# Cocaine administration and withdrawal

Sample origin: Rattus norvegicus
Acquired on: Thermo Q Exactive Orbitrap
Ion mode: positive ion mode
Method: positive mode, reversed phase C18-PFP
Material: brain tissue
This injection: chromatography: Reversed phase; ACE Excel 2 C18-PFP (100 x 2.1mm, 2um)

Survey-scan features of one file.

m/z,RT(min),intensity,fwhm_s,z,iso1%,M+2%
572.2,2.58,6.7e4,3,-,-,-
585.1,2.58,6.5e4,2,-,-,-
584.1,2.58,5.2e4,3,-,-,-
840.5,2.58,5.1e4,2,1,41,-
564.1,2.58,4.6e4,5,-,-,-
544.0,2.58,4.4e4,4,-,-,-
501.4,2.58,4.2e4,4,-,-,-
799.7,2.58,4.1e4,3,1,63,-
504.7,2.58,3.9e4,1,-,-,-
697.7,2.58,3.4e4,4,-,-,-
110.2,2.59,1.4e5,2,1,11,-
590.1,2.59,1.3e5,3,-,-,-
96.0,2.59,9.3e4,5,-,-,-
274.0,2.59,8.5e4,2,1,30,-
589.0,2.59,7.5e4,3,-,-,-
605.5,2.59,7.0e4,4,-,-,-
601.7,2.59,7.0e4,2,-,-,-
803.6,2.59,6.5e4,4,-,-,-
592.9,2.59,5.6e4,3,-,-,-
696.2,2.59,5.2e4,2,1,44,-
245.1,2.59,5.0e4,3,-,-,-
483.1,2.59,4.2e4,3,-,-,-
588.1,2.59,3.9e4,4,-,-,-
625.0,2.59,3.8e4,2,-,-,-
594.0,2.59,3.8e4,2,-,-,-
549.1,2.59,3.6e4,4,-,-,-
591.0,2.60,1.4e5,3,1,48,-
667.3,2.60,1.3e5,2,-,-,-
315.9,2.60,9.8e4,2,1,25,-
444.9,2.60,9.7e4,3,1,43,-
803.2,2.60,9.5e4,2,-,-,-
444.2,2.60,9.3e4,3,-,-,-
512.5,2.60,8.4e4,3,1,26,-
302.0,2.60,7.8e4,2,-,-,-
768.7,2.60,7.7e4,2,-,-,-
622.9,2.60,7.4e4,3,1,44,-
728.6,2.60,6.5e4,2,1,36,-
616.5,2.60,5.1e4,4,1,54,-
318.9,2.60,4.9e4,2,1,32,-
614.7,2.60,4.8e4,2,-,-,-
